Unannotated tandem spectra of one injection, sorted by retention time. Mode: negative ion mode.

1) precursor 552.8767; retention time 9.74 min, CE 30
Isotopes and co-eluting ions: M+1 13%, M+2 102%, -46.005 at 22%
• 210.316 → 100,
• 302.606 → 27,
• 210.303 → 24,
• 329.399 → 9,
• 348.597 → 9,
• 51.686 → 8,
• 90.448 → 8,
• 56.671 → 7,
• 60.301 → 7

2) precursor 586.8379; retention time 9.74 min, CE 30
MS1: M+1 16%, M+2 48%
• 100.933 → 100,
• 210.013 → 92,
• 235.965 → 92,
• 116.977 → 87,
• 288.276 → 84,
• 179.796 → 83,
• 50.993 → 78

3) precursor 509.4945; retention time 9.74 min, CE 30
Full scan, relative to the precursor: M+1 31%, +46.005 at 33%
• 59.013 → 100,
• 509.493 → 96,
• 381.099 → 55,
• 497.051 → 51,
• 158.981 → 49,
• 242.944 → 48,
• 162.159 → 48,
• 289.912 → 43,
• 178.978 → 42

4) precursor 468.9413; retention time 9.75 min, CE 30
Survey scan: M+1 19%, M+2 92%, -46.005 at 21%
• 210.772 → 100,
• 319.141 → 11,
• 293.948 → 11,
• 59.013 → 11,
• 327.925 → 10,
• 96.042 → 9,
• 298.005 → 9,
• 57.998 → 7

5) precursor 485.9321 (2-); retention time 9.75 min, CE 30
• 214.691 → 100,
• 960.656 → 26,
• 411.520 → 21,
• 140.526 → 21,
• 185.777 → 21,
• 270.250 → 20,
• 72.135 → 20,
• 211.652 → 19,
• 97.759 → 19,
• 82.750 → 18

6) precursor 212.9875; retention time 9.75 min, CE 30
• 128.009 → 100,
• 168.989 → 55,
• 118.923 → 31,
• 112.985 → 17,
• 166.993 → 9,
• 111.067 → 7,
• 106.864 → 5

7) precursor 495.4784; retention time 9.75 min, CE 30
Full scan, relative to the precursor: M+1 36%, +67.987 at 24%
• 214.765 → 100,
• 495.478 → 54,
• 59.013 → 49,
• 124.109 → 25,
• 295.292 → 21,
• 441.457 → 21,
• 433.307 → 19,
• 121.867 → 18,
• 454.199 → 18,
• 103.933 → 18,
• 169.836 → 18,
• 120.120 → 18,
• 214.755 → 17,
• 221.741 → 17,
• 248.008 → 17

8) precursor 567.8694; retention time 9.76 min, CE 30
• 61.987 → 100,
• 348.021 → 71,
• 91.021 → 71,
• 358.857 → 70,
• 81.014 → 64

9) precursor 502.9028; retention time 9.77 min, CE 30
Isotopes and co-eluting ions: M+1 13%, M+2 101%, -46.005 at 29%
• 212.112 → 100,
• 411.878 → 16,
• 334.684 → 15,
• 343.038 → 14,
• 129.878 → 13,
• 52.990 → 12

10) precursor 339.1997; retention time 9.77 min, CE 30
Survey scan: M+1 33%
• 339.200 → 100,
• 268.165 → 3,
• 199.137 → 3,
• 119.070 → 3,
• 82.004 → 3,
• 50.999 → 3

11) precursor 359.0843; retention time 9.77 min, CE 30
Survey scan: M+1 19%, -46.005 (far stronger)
• 91.021 → 100,
• 277.126 → 26,
• 81.914 → 23,
• 304.115 → 22,
• 258.261 → 22,
• 295.923 → 21,
• 256.783 → 20,
• 225.110 → 20,
• 138.879 → 19,
• 211.777 → 19,
• 288.179 → 18,
• 287.982 → 18,
• 84.936 → 18,
• 310.680 → 17,
• 80.979 → 17

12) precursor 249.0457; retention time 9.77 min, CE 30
• 248.973 → 100,
• 249.004 → 1,
• 248.997 → 1,
• 248.943 → 1,
• 249.041 → 1

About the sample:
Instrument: Thermo Q Exactive HF-X Orbitrap
Method: reversed phase C30, polarity switching
Run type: pooled QC
Sample: material: Blood (plasma); sample source: Plasma VLDL Fraction; sec fraction: QC Pool; chromatography: Reversed phase; Thermo Accucore C30 (150 x 2.1 mm, 2.6 µm)
Dataset: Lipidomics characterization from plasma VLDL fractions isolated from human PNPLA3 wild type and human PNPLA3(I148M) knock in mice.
